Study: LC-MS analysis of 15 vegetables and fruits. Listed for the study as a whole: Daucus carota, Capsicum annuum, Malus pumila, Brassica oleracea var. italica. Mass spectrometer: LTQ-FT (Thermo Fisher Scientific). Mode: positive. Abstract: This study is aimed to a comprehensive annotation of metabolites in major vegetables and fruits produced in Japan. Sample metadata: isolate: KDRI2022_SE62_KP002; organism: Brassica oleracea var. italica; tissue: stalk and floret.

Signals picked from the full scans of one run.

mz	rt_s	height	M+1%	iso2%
520.188	1536	3.5e4	-	-
1049.343	1536	3.3e4	-	-
930.296	1536	3.1e4	-	-
748.641	1536	3.0e4	-	-
784.267	1536	2.2e4	-	-
631.207	1536	1.5e4	-	-
290.171	1536	1.3e4	-	-
721.301	1536	1.1e4	-	-
967.401	1538	2.6e4	-	-
189.123	1538	1.5e4	-	-
560.316	1538	1.3e4	-	-
198.185	1541	1.2e4	-	-
418.096	1541	1.1e4	-	-
204.086	1543	8.2e3	-	-
619.293	1545	2.7e4	-	-
534.173	1545	1.4e4	-	-
287.221	1545	1.4e4	-	-
344.181	1547	4.6e4	-	-
215.139	1547	3.0e4	-	-
316.186	1547	1.9e4	-	-
420.107	1550	8.1e4	-	-
519.185	1550	1.4e4	-	-
323.069	1554	1.0e5	-	-
645.130	1554	6.1e4	-	-
464.081	1554	3.8e4	-	-
324.206	1554	3.5e4	-	-
332.181	1554	2.8e4	-	-
294.155	1554	2.8e4	-	-
519.181	1554	1.4e4	-	-
276.155	1554	1.3e4	-	-
383.144	1558	3.5e4	-	-
346.197	1558	3.4e4	-	-
433.192	1558	2.4e4	-	-
712.185	1558	2.0e4	-	-
322.186	1558	1.4e4	-	-
212.091	1558	9.2e3	-	-
264.144	1560	2.6e4	-	-
823.195	1560	7.3e3	-	-
261.144	1563	4.5e4	-	-
314.182	1563	3.5e4	-	-
509.197	1563	2.6e4	-	-
311.127	1563	2.4e4	-	-
249.206	1563	1.8e4	-	-
483.205	1563	1.0e4	-	-
269.115	1566	8.8e3	-	-
480.170	1568	1.1e5	-	-
594.238	1568	2.9e4	-	-
237.087	1568	1.4e4	-	-
473.223	1568	1.2e4	-	-
306.165	1568	1.1e4	-	-
956.316	1568	8.6e3	-	-
347.189	1568	8.3e3	-	-
445.241	1570	3.3e4	-	-
564.133	1570	3.3e4	-	-
736.537	1570	1.2e4	-	-
631.194	1570	7.4e3	-	-
296.124	1572	1.3e4	-	-
389.202	1572	1.1e4	-	-
307.082	1572	9.8e3	-	-
824.304	1576	2.5e4	-	-
417.086	1576	1.6e4	-	-
868.295	1576	1.2e4	-	-
571.182	1576	8.1e3	-	-
779.243	1579	1.2e5	33	-
817.199	1579	6.2e4	35	-
285.083	1579	6.0e4	-	-
303.145	1579	3.7e4	-	-
801.224	1579	2.8e4	-	-
647.201	1579	2.6e4	-	-
221.092	1579	2.6e4	-	-
999.333	1579	2.4e4	-	-
882.252	1579	2.4e4	-	-
1063.318	1579	2.3e4	-	-
832.155	1579	1.8e4	-	-
318.165	1579	1.8e4	-	-
849.210	1579	1.4e4	-	-
847.056	1579	1.2e4	-	-
330.165	1579	1.2e4	-	-
329.181	1579	1.2e4	-	-
1103.378	1582	4.1e4	-	-
304.150	1582	2.9e4	-	-
613.785	1582	2.8e4	-	-
613.689	1582	1.6e4	-	-
290.170	1582	1.6e4	-	-
189.123	1582	1.5e4	-	-
629.192	1584	1.0e5	33	17
481.105	1584	5.2e4	-	-
826.318	1584	3.1e4	-	-
750.201	1584	3.0e4	-	-
591.210	1584	2.6e4	-	-
418.092	1584	2.0e4	-	-
307.102	1584	1.8e4	-	-
846.072	1584	1.6e4	-	-
391.284	1584	1.5e4	-	-
239.102	1584	1.2e4	-	-
409.099	1584	8.1e3	-	-
802.217	1584	7.8e3	-	-
819.214	1586	8.1e4	-	-
912.356	1586	6.6e4	-	-
365.107	1586	6.4e4	20	-
1105.391	1586	5.8e4	-	-
834.167	1586	3.0e4	-	-
612.645	1586	2.9e4	-	-
763.245	1586	2.8e4	-	-
294.181	1586	2.1e4	-	-
497.152	1586	2.0e4	-	-
1124.113	1586	1.3e4	-	-
839.164	1586	1.2e4	-	-
806.197	1586	8.1e3	-	-
308.112	1588	3.7e4	-	-
1104.387	1588	1.8e4	-	-
439.144	1588	1.6e4	-	-
419.213	1588	8.8e3	-	-
268.104	1590	6.9e4	-	-
325.210	1590	1.0e4	-	-
538.127	1594	9.4e4	-	-
280.128	1594	1.6e4	-	-
299.106	1597	5.2e4	-	-
508.148	1597	3.8e4	-	-
958.216	1597	1.9e4	37	-
485.233	1597	1.6e4	-	-
396.175	1597	1.5e4	-	-
1120.615	1597	1.4e4	-	-
1077.353	1597	1.4e4	-	-
310.176	1597	1.3e4	-	-
310.058	1597	1.2e4	-	-
179.978	1597	9.8e3	-	-
276.154	1597	8.8e3	-	-
615.235	1600	2.2e4	-	-
674.478	1600	1.5e4	-	-
298.114	1604	3.1e4	-	-
310.139	1604	1.9e4	-	-
376.172	1604	1.9e4	-	-
846.059	1604	1.3e4	-	-
291.100	1608	2.7e4	-	-
390.186	1608	2.3e4	-	-
212.091	1608	1.5e4	-	-
294.100	1613	6.9e4	-	-
391.083	1613	6.6e4	-	-
346.197	1613	5.5e4	-	-
534.174	1617	3.8e4	-	-
294.144	1617	2.8e4	-	-
269.088	1617	2.6e4	-	-
217.154	1617	1.8e4	-	-
361.172	1617	1.3e4	-	-
415.219	1617	1.0e4	-	-
405.150	1620	2.2e4	-	-
964.822	1620	1.9e4	-	-
447.243	1620	1.4e4	-	-
520.187	1620	1.2e4	-	-
285.083	1623	1.2e5	-	-
389.202	1623	1.5e4	-	-
269.113	1623	1.5e4	-	-
347.191	1623	1.2e4	-	-
967.410	1626	1.6e4	-	-
359.228	1626	1.4e4	-	-
320.182	1626	1.3e4	-	-
184.060	1626	7.5e3	-	-
564.132	1628	3.1e4	-	-
395.131	1628	2.0e4	-	-
381.061	1628	1.6e4	-	-
304.150	1632	3.4e4	-	-
322.187	1632	3.3e4	-	-
967.425	1632	1.4e4	-	-
405.070	1632	1.2e4	-	-
378.133	1632	1.0e4	-	-
1025.778	1632	9.9e3	-	-
286.139	1636	3.3e4	-	-
375.186	1636	2.8e4	-	-
215.139	1636	2.4e4	-	-
296.124	1636	2.1e4	-	-
552.400	1636	1.8e4	-	-
253.117	1641	8.6e3	-	-
454.093	1641	8.5e3	-	-
298.114	1645	7.4e4	-	-
332.181	1645	2.1e4	-	-
562.072	1645	1.0e4	-	-
508.148	1650	8.0e4	21	-
269.087	1650	6.1e4	-	-
390.185	1650	3.4e4	-	-
318.202	1650	3.2e4	-	-
604.137	1650	3.2e4	-	-
962.244	1650	2.0e4	-	-
297.108	1650	1.3e4	-	-
308.112	1654	7.1e4	-	-
643.164	1654	2.7e4	-	-
298.149	1654	2.7e4	-	-
748.639	1654	2.1e4	-	-
615.797	1654	1.2e4	-	-
847.070	1654	1.1e4	-	-
328.160	1658	1.0e5	-	-
568.137	1658	5.5e4	-	-
334.161	1658	3.6e4	-	-
633.202	1658	3.6e4	-	-
282.119	1662	9.7e4	-	-
360.132	1662	8.3e4	-	-
471.149	1662	8.3e4	23	-
294.144	1662	8.2e4	-	-
217.154	1662	4.6e4	-	-
405.149	1662	2.6e4	-	-
